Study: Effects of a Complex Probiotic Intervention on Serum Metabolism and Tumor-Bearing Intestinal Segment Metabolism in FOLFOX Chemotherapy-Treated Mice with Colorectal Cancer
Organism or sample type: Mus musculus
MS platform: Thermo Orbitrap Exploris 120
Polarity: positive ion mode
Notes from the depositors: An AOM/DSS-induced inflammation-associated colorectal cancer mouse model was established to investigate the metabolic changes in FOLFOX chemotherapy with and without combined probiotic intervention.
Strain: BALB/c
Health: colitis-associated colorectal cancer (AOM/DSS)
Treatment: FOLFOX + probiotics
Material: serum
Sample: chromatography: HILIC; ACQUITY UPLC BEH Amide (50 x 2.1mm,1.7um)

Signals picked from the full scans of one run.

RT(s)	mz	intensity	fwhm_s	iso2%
83	455.392	5.4e5	12	-
83	1116.582	3.5e5	26	-
83	244.191	2.2e5	3	-
83	551.560	1.8e5	10	-
83	312.547	1.6e5	18	-
83	1115.083	1.5e5	11	-
83	711.005	1.4e5	7	-
83	880.065	1.1e5	8	-
84	910.072	1.8e5	4	-
84	908.743	1.7e5	13	-
84	1088.082	1.6e5	19	-
84	627.534	1.5e5	11	-
84	654.072	1.4e5	13	-
84	622.407	1.2e5	11	-
84	1113.088	1.2e5	5	-
84	732.066	1.1e5	6	-
84	438.358	1.1e5	7	-
84	724.528	1.1e5	4	-
84	482.324	2.1e5	31	-
84	365.550	2.0e5	20	-
84	536.165	1.8e5	15	-
84	472.555	1.6e5	11	-
84	443.392	1.4e5	13	-
84	821.735	1.3e5	14	-
84	999.743	1.2e5	9	-
85	363.216	1.3e6	19	-
85	1113.587	5.0e5	21	-
85	453.377	3.3e5	13	-
85	451.362	2.1e5	12	-
85	85.028	1.8e5	23	-
85	687.203	8.6e4	7	-
86	183.051	6.5e5	5	-
86	440.373	5.7e5	14	-
86	380.262	2.0e5	12	-
86	1088.751	1.4e5	5	-
86	1090.078	9.4e4	3	-
86	178.071	8.4e4	5	-
86	310.550	8.4e4	5	-
86	226.082	1.3e6	6	-
86	839.699	1.8e5	13	-
86	88.021	9.8e4	5	-
87	426.387	3.7e5	11	-
87	875.569	2.3e5	19	-
87	473.554	1.3e5	12	-
87	822.069	1.2e5	6	-
87	290.002	1.2e5	19	-
88	89.514	1.1e6	5	-
88	820.404	2.0e5	9	-
88	802.593	1.6e5	11	-
88	985.072	1.3e5	8	-
88	86.175	3.9e5	13	-
88	86.287	1.9e5	12	-
88	421.549	1.1e5	5	-
89	102.128	2.4e6	39	-
89	825.588	1.9e5	11	-
89	774.562	1.4e5	9	-
89	471.556	1.3e5	17	-
89	978.749	1.2e5	8	-
89	554.557	1.2e5	6	-
90	89.738	1.9e6	7	-
90	684.203	4.2e5	60	-
90	758.223	2.0e5	9	-
90	996.415	1.3e5	3	-
90	1086.750	1.2e5	9	-
90	354.246	1.2e5	6	-
90	89.514	1.6e6	3	-
90	446.326	1.5e6	11	-
90	89.290	5.8e5	11	-
90	176.078	2.8e5	6	-
90	88.050	1.5e5	5	-
90	205.086	1.4e5	15	-
90	809.572	1.1e5	4	-
91	198.062	2.1e6	4	-
91	831.637	1.9e6	13	-
91	116.045	1.1e6	5	-
91	89.849	1.0e6	7	-
91	801.588	3.0e5	12	-
91	807.736	2.9e5	11	-
91	89.402	2.7e5	12	-
91	805.720	2.5e5	11	-
91	358.278	2.4e5	10	-
91	773.554	2.3e5	9	-
91	608.391	1.4e5	13	-
92	442.352	1.8e5	5	-
92	181.033	1.6e5	6	-
92	422.326	3.4e6	9	-
92	414.358	1.4e6	10	-
92	78.399	1.0e6	3	-
92	90.186	1.0e6	4	-
92	89.625	1.0e6	7	-
92	412.342	5.3e5	9	-
92	78.175	3.1e5	7	-
92	821.652	2.7e5	15	-
92	89.961	1.9e5	8	-
92	203.015	1.5e5	7	-
92	86.623	9.1e4	4	-
92	1193.598	8.0e4	3	-
93	779.605	2.2e6	12	-
93	166.072	2.1e6	6	-
93	89.849	1.1e6	5	-
